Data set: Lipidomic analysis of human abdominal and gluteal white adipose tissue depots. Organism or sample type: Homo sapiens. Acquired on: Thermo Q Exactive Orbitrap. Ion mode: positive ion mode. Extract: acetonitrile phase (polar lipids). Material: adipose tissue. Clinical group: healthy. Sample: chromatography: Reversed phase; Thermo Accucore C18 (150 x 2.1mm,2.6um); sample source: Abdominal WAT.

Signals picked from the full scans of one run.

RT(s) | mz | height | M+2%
1329 | 536.8040 | 4.7e4 | -
1329 | 606.7890 | 4.5e4 | -
1331 | 845.7020 | 1.3e5 | -
1331 | 457.2764 | 5.0e4 | -
1336 | 895.7753 | 2.2e5 | -
1336 | 891.8230 | 1.7e5 | -
1336 | 446.3488 | 5.6e4 | -
1339 | 372.1671 | 5.0e4 | -
1339 | 296.2310 | 4.7e4 | -
1342 | 281.2118 | 5.9e4 | -
1342 | 710.6309 | 4.8e4 | -
1344 | 838.7880 | 1.5e5 | -
1344 | 843.7431 | 1.1e5 | -
1344 | 338.3425 | 5.6e4 | -
1344 | 341.2692 | 5.3e4 | -
1344 | 528.9137 | 5.0e4 | -
1344 | 461.3285 | 4.9e4 | -
1344 | 362.2911 | 4.8e4 | -
1347 | 369.2642 | 4.9e4 | -
1347 | 303.1584 | 4.8e4 | -
1347 | 303.2902 | 4.6e4 | -
1347 | 610.5424 | 4.4e4 | -
1350 | 930.8510 | 2.8e5 | -
1350 | 869.7590 | 1.7e5 | -
1350 | 865.8071 | 1.2e5 | -
1350 | 532.8831 | 5.4e4 | -
1350 | 280.2359 | 4.9e4 | -
1352 | 935.8064 | 2.3e5 | -
1352 | 264.9290 | 4.9e4 | -
1352 | 342.2645 | 4.9e4 | -
1352 | 615.5801 | 4.6e4 | -
1355 | 415.1068 | 5.4e4 | -
1355 | 402.3588 | 4.9e4 | -
1358 | 311.1273 | 5.4e4 | -
1358 | 571.4297 | 5.2e4 | -
1361 | 684.6144 | 4.8e4 | -
1361 | 351.2533 | 4.6e4 | -
1361 | 557.8650 | 4.6e4 | -
1363 | 448.3517 | 5.9e4 | -
1363 | 794.7252 | 5.4e4 | -
1366 | 567.8936 | 9.3e4 | -
1366 | 489.8773 | 5.5e4 | -
1366 | 274.8819 | 5.3e4 | -
1366 | 504.3213 | 5.0e4 | -
1366 | 379.2532 | 4.8e4 | -
1366 | 659.5157 | 4.3e4 | -
1369 | 925.7638 | 2.9e5 | -
1369 | 932.8627 | 1.1e5 | -
1369 | 760.5853 | 6.2e4 | -
1369 | 687.2030 | 4.9e4 | -
1371 | 601.4720 | 4.4e4 | -
1374 | 714.4714 | 5.5e4 | -
1374 | 432.9196 | 5.3e4 | -
1377 | 606.7889 | 4.9e4 | -
1377 | 696.5792 | 4.8e4 | -
1379 | 899.7480 | 2.0e5 | -
1379 | 729.5211 | 5.1e4 | -
1382 | 797.7445 | 6.6e4 | -
1382 | 417.3021 | 6.1e4 | -
1382 | 457.2756 | 6.0e4 | -
1385 | 376.3070 | 4.5e4 | -
1387 | 356.2894 | 6.6e4 | -
1387 | 684.6140 | 4.8e4 | -
1390 | 528.9137 | 5.0e4 | -
1395 | 281.2118 | 5.6e4 | -
1395 | 286.9078 | 5.0e4 | -
1398 | 852.8028 | 3.3e5 | 22
1398 | 857.7588 | 2.8e5 | -
1398 | 372.1670 | 4.9e4 | -
1398 | 396.9079 | 4.7e4 | -
1401 | 675.4162 | 4.6e4 | -
1403 | 313.0979 | 5.1e4 | -
1403 | 659.5158 | 4.9e4 | -
1409 | 830.8086 | 6.2e4 | -
1409 | 296.2310 | 5.1e4 | -
1409 | 272.2227 | 4.3e4 | -
1409 | 303.2902 | 4.1e4 | -
1411 | 372.1368 | 5.7e4 | -
1411 | 461.3287 | 4.9e4 | -
1411 | 846.4860 | 4.4e4 | -
1414 | 328.2571 | 5.1e4 | -
1414 | 465.3623 | 4.8e4 | -
1416 | 325.2007 | 5.5e4 | -
1419 | 336.2389 | 5.5e4 | -
1419 | 325.2381 | 5.2e4 | -
1422 | 269.1753 | 5.9e4 | -
1422 | 556.9447 | 5.0e4 | -
1422 | 271.1538 | 4.2e4 | -
1424 | 932.8663 | 1.1e5 | -
1424 | 937.8222 | 9.7e4 | -
1424 | 436.8587 | 5.3e4 | -
1424 | 855.7432 | 5.3e4 | -
1424 | 402.3586 | 4.6e4 | -
1424 | 326.2332 | 4.6e4 | -
1427 | 255.1597 | 8.3e4 | -
1427 | 582.8641 | 6.3e4 | -
1427 | 585.4781 | 5.3e4 | -
1427 | 315.1793 | 4.2e4 | -
1430 | 853.7308 | 5.7e4 | -
1430 | 615.5803 | 5.3e4 | -
1430 | 461.3652 | 5.2e4 | -
1430 | 627.2378 | 5.2e4 | -
1430 | 432.9195 | 4.5e4 | -
1432 | 329.3616 | 4.2e4 | -
1435 | 896.7983 | 9.9e4 | -
1435 | 504.3213 | 6.6e4 | -
1435 | 774.2748 | 5.7e4 | -
1435 | 263.0821 | 5.4e4 | -
1435 | 461.3287 | 4.8e4 | -
1435 | 396.9077 | 4.8e4 | -
1435 | 271.1161 | 4.7e4 | -
1440 | 906.8538 | 2.5e5 | -
1440 | 911.8062 | 2.2e5 | -
1440 | 311.1272 | 5.4e4 | -
1440 | 558.5110 | 5.2e4 | -
1440 | 415.1069 | 5.0e4 | -
1446 | 542.9292 | 6.3e4 | -
1446 | 852.7315 | 6.2e4 | -
1446 | 341.2691 | 5.8e4 | -
1446 | 408.9187 | 5.4e4 | -
1449 | 371.3275 | 6.5e4 | -
1451 | 270.3162 | 5.3e4 | -
1451 | 450.8969 | 4.6e4 | -
1454 | 454.8668 | 5.2e4 | -
1454 | 344.2996 | 4.2e4 | -
1457 | 885.7899 | 1.1e5 | -
1457 | 391.3421 | 4.9e4 | -
1459 | 880.8326 | 9.4e4 | -
1462 | 311.2952 | 4.8e4 | -
1465 | 845.8016 | 7.0e4 | -
1465 | 356.3894 | 5.8e4 | -
1467 | 699.5978 | 5.8e4 | -
1467 | 833.2430 | 4.9e4 | -
1470 | 908.7923 | 6.1e4 | -
1470 | 280.2359 | 5.4e4 | -
1473 | 335.2568 | 6.7e4 | -
1473 | 325.2010 | 4.6e4 | -
1473 | 341.2689 | 4.4e4 | -
1475 | 263.1649 | 5.8e4 | -
1475 | 684.6142 | 5.6e4 | -
1475 | 532.3859 | 5.2e4 | -
1475 | 383.3165 | 5.1e4 | -
1475 | 260.9495 | 5.1e4 | -
1475 | 803.5453 | 4.4e4 | -
1478 | 341.0944 | 5.7e4 | -
1481 | 904.7635 | 5.3e4 | -
1483 | 336.2389 | 5.1e4 | -
1486 | 696.5791 | 6.0e4 | -
1486 | 303.1586 | 5.7e4 | -
1486 | 557.8648 | 5.5e4 | -
1486 | 820.7800 | 5.4e4 | -
1488 | 426.2191 | 5.9e4 | -
1488 | 271.1160 | 5.4e4 | -
1488 | 457.2757 | 4.8e4 | -
1488 | 267.2324 | 4.8e4 | -
1491 | 476.3310 | 5.9e4 | -
1491 | 406.9539 | 5.9e4 | -
1491 | 852.7315 | 5.5e4 | -
1491 | 625.8520 | 4.8e4 | -
1491 | 710.6299 | 4.5e4 | -
1494 | 670.5636 | 7.3e4 | -
1494 | 369.4295 | 5.0e4 | -
1496 | 450.3590 | 5.6e4 | -
1496 | 296.2309 | 4.4e4 | -
1496 | 353.2309 | 4.2e4 | -
1499 | 643.8361 | 5.6e4 | -
1502 | 427.2464 | 6.1e4 | -
1502 | 659.5154 | 5.2e4 | -
1502 | 905.7624 | 5.0e4 | -
1504 | 371.8855 | 5.8e4 | -
1507 | 635.8811 | 6.7e4 | -
1507 | 303.1398 | 5.8e4 | -
1507 | 577.5202 | 4.9e4 | -
1507 | 373.2958 | 4.5e4 | -
1510 | 585.4780 | 5.2e4 | -
1512 | 894.8111 | 6.3e4 | -
1512 | 657.5873 | 6.2e4 | -
1512 | 593.5994 | 6.0e4 | -
1515 | 582.8636 | 4.8e4 | -
1515 | 460.2937 | 4.7e4 | -
1515 | 326.3426 | 4.6e4 | -
1515 | 396.9080 | 4.6e4 | -
1518 | 770.8528 | 2.4e5 | -
1518 | 432.9194 | 6.5e4 | -
1523 | 358.1512 | 5.1e4 | -
1523 | 548.3478 | 4.6e4 | -
1523 | 372.1672 | 4.3e4 | -
1526 | 964.7865 | 6.6e4 | -
1526 | 481.2852 | 5.9e4 | -
1526 | 830.8087 | 5.1e4 | -
1528 | 852.7314 | 5.2e4 | -
1531 | 838.8400 | 1.6e5 | -
1531 | 528.9136 | 6.1e4 | -
1531 | 306.2433 | 5.3e4 | -
1534 | 303.1585 | 5.5e4 | -
1534 | 352.9847 | 5.5e4 | -
1534 | 281.2118 | 5.3e4 | -
1534 | 336.2388 | 4.8e4 | -
1536 | 906.8280 | 9.2e4 | -
1536 | 974.8154 | 5.4e4 | -
1536 | 464.9126 | 5.4e4 | -
1536 | 391.3420 | 4.9e4 | -
1536 | 820.7403 | 4.8e4 | -
1536 | 855.7428 | 4.7e4 | -
1536 | 369.2643 | 4.6e4 | -
1539 | 261.1493 | 5.1e4 | -
1539 | 833.2432 | 5.0e4 | -
1539 | 300.2176 | 4.7e4 | -
1539 | 454.8665 | 4.2e4 | -
1542 | 266.1736 | 4.9e4 | -
1544 | 312.2535 | 5.8e4 | -
1544 | 625.8517 | 5.2e4 | -
1544 | 703.8685 | 4.9e4 | -
1547 | 542.9292 | 6.1e4 | -
1547 | 328.2571 | 4.9e4 | -
1547 | 399.3481 | 4.4e4 | -
1549 | 341.0943 | 4.6e4 | -
1552 | 489.8771 | 6.1e4 | -
1552 | 356.2894 | 5.9e4 | -
1552 | 450.8967 | 5.5e4 | -
1552 | 271.1158 | 4.9e4 | -
1552 | 347.3164 | 4.1e4 | -
1555 | 762.8215 | 8.6e4 | -
1555 | 457.2765 | 5.7e4 | -
1555 | 392.9378 | 4.9e4 | -
1555 | 342.2644 | 4.5e4 | -
1558 | 886.7687 | 5.8e4 | -
1560 | 558.5108 | 6.6e4 | -
1560 | 390.3225 | 5.4e4 | -
1568 | 575.8488 | 7.3e4 | -
1568 | 317.3057 | 5.3e4 | -
1568 | 369.4297 | 5.0e4 | -
1568 | 518.3707 | 4.4e4 | -
1571 | 557.8651 | 5.3e4 | -
1571 | 643.8365 | 5.2e4 | -
1574 | 352.9847 | 5.5e4 | -
1574 | 740.7665 | 5.4e4 | -
1574 | 852.7315 | 5.3e4 | -
1574 | 974.8153 | 4.9e4 | -
1574 | 266.1738 | 4.4e4 | -
1576 | 411.1199 | 6.7e4 | -
1576 | 684.6141 | 6.4e4 | -
1576 | 267.2325 | 6.2e4 | -
1576 | 329.3615 | 5.8e4 | -
1576 | 436.8592 | 5.3e4 | -
1576 | 905.7619 | 5.0e4 | -
1576 | 625.8514 | 4.5e4 | -
1579 | 460.9255 | 8.5e4 | -
1579 | 298.2464 | 6.1e4 | -
1579 | 312.2536 | 5.7e4 | -
1579 | 907.7815 | 5.4e4 | -
1579 | 270.3162 | 4.7e4 | -
1584 | 450.3589 | 7.0e4 | -
1584 | 356.2893 | 5.3e4 | -
1584 | 336.2389 | 4.5e4 | -
1587 | 830.8079 | 4.1e4 | -
1590 | 556.9446 | 5.9e4 | -
1590 | 311.2952 | 4.9e4 | -
1592 | 531.4096 | 6.3e4 | -
1592 | 427.2465 | 6.0e4 | -
1592 | 460.2935 | 4.8e4 | -
1592 | 300.2176 | 4.6e4 | -
1595 | 317.3058 | 4.7e4 | -
1595 | 252.2041 | 4.1e4 | -
1598 | 461.3656 | 5.3e4 | -
1600 | 371.8854 | 6.8e4 | -
1600 | 742.7633 | 5.9e4 | -
1600 | 416.3746 | 5.7e4 | -
1600 | 347.3161 | 4.6e4 | -
1603 | 761.2219 | 5.7e4 | -
1605 | 422.3274 | 1.5e5 | -
1605 | 537.1677 | 7.1e4 | -
1605 | 566.5717 | 7.1e4 | -
1605 | 255.1961 | 6.7e4 | -
1608 | 701.2561 | 8.0e4 | -
1608 | 879.8207 | 5.5e4 | -
1608 | 518.3706 | 4.4e4 | -
1611 | 341.2329 | 6.8e4 | -
1611 | 627.2379 | 6.3e4 | -
1611 | 415.1068 | 5.4e4 | -
1611 | 342.2643 | 4.6e4 | -
1613 | 271.1159 | 5.1e4 | -
1616 | 453.3265 | 1.9e5 | -
1616 | 615.4874 | 8.0e4 | -
1616 | 774.2753 | 6.6e4 | -
1616 | 696.5790 | 6.6e4 | -
1619 | 867.7849 | 1.0e5 | -
1619 | 648.4640 | 9.0e4 | -
1619 | 699.5978 | 7.3e4 | -
1619 | 464.3752 | 6.7e4 | -
1619 | 855.7427 | 5.6e4 | -
1621 | 312.3268 | 1.5e5 | -
1621 | 282.2798 | 7.7e4 | -
1621 | 402.3587 | 6.3e4 | -
1624 | 832.2424 | 7.2e4 | -
1624 | 305.1732 | 6.2e4 | -
1624 | 810.7189 | 4.8e4 | -
1624 | 902.8193 | 4.8e4 | -
1624 | 390.3226 | 4.6e4 | -
1627 | 637.3067 | 1.9e5 | -
1627 | 908.7922 | 7.4e4 | -
1627 | 283.8404 | 6.2e4 | -
1627 | 907.7802 | 5.8e4 | -
1627 | 532.3861 | 5.2e4 | -
1627 | 293.8692 | 4.6e4 | -
1629 | 447.2795 | 2.9e5 | -
1629 | 593.5997 | 8.0e4 | -
1629 | 585.4777 | 6.7e4 | -
1629 | 281.8434 | 5.8e4 | -
1629 | 296.2310 | 5.7e4 | -
1629 | 298.2026 | 5.4e4 | -
1632 | 401.2184 | 1.3e5 | -
1632 | 619.3534 | 8.8e4 | -
1632 | 518.3706 | 6.0e4 | -
1632 | 460.7841 | 5.5e4 | -
1632 | 820.7406 | 5.4e4 | -
1632 | 281.2118 | 5.0e4 | -
1632 | 310.2391 | 4.8e4 | -
1635 | 314.1475 | 2.3e5 | -
1635 | 311.1274 | 7.0e4 | -
1635 | 460.2936 | 5.3e4 | -
1637 | 433.3323 | 1.4e5 | -
1637 | 392.7963 | 6.3e4 | -
1637 | 391.3421 | 6.1e4 | -
1637 | 485.8066 | 5.9e4 | -
1637 | 274.1889 | 4.7e4 | -
1637 | 613.1847 | 4.4e4 | -
1637 | 444.3329 | 4.1e4 | -
1640 | 402.8254 | 1.4e5 | -
1640 | 326.3426 | 6.3e4 | -
1640 | 833.2433 | 6.2e4 | -
1640 | 417.8184 | 6.0e4 | -
1640 | 448.2815 | 4.4e4 | -
1640 | 614.5734 | 4.4e4 | -
1640 | 420.2501 | 4.2e4 | -
1643 | 263.1649 | 6.8e4 | -
1643 | 874.7875 | 6.2e4 | -
1643 | 427.2462 | 6.2e4 | -
1643 | 446.3486 | 5.7e4 | -
1643 | 480.3697 | 5.6e4 | -
1643 | 304.2490 | 5.4e4 | -
1643 | 553.7938 | 5.3e4 | -
1643 | 853.7307 | 5.3e4 | -
1643 | 876.7368 | 4.5e4 | -
1645 | 257.1906 | 1.3e5 | -
1645 | 263.2376 | 1.0e5 | -
1645 | 353.2308 | 5.3e4 | -
1645 | 326.2334 | 5.2e4 | -
1648 | 328.0821 | 2.5e5 | -
1648 | 665.4621 | 8.4e4 | -
1648 | 894.8115 | 6.5e4 | -
1648 | 329.1599 | 6.4e4 | -
1648 | 280.2358 | 4.5e4 | -
1650 | 495.8351 | 1.3e5 | -
1650 | 657.5876 | 5.8e4 | -
1650 | 504.3213 | 5.7e4 | -
1650 | 328.2571 | 5.6e4 | -
1650 | 300.2177 | 5.5e4 | -
1650 | 852.7302 | 5.0e4 | -
1650 | 623.3056 | 5.0e4 | -
1650 | 349.2374 | 4.8e4 | -
1653 | 419.3166 | 5.4e5 | -
1653 | 313.2743 | 4.0e5 | -
1653 | 361.8567 | 6.0e4 | -
1653 | 528.7722 | 5.7e4 | -
1653 | 487.8036 | 5.5e4 | -
1656 | 460.3645 | 1.1e5 | -
1656 | 687.2033 | 7.3e4 | -
1656 | 726.6253 | 5.3e4 | -
1658 | 274.8819 | 9.6e4 | -
1658 | 359.8596 | 9.4e4 | -
1658 | 621.7820 | 5.1e4 | -
1661 | 448.3514 | 8.4e4 | -
1661 | 453.3990 | 8.3e4 | -
1661 | 341.0944 | 7.7e4 | -
1661 | 291.8721 | 7.5e4 | -
1661 | 332.8406 | 6.4e4 | -
1661 | 419.8155 | 5.9e4 | -
1661 | 281.2119 | 5.7e4 | -
1664 | 285.2431 | 1.0e5 | -
1664 | 794.7249 | 6.2e4 | -
1664 | 329.3615 | 5.8e4 | -
1664 | 409.3731 | 5.7e4 | -
1664 | 406.9539 | 4.7e4 | -
1666 | 277.1289 | 1.6e5 | -
1666 | 413.2387 | 4.2e4 | -
1669 | 266.8502 | 6.3e4 | -
1669 | 311.2952 | 5.0e4 | -
1672 | 476.3310 | 6.1e4 | -
1672 | 489.8772 | 5.7e4 | -
1672 | 317.3057 | 5.7e4 | -
1672 | 481.2846 | 5.3e4 | -
1672 | 855.7419 | 5.1e4 | -
1672 | 555.7907 | 4.5e4 | -
1674 | 270.3162 | 7.0e4 | -
1674 | 683.6030 | 6.8e4 | -
1674 | 256.8214 | 6.8e4 | -
1674 | 338.3425 | 6.0e4 | -
1674 | 402.3585 | 5.8e4 | -
1677 | 372.3202 | 2.3e5 | -
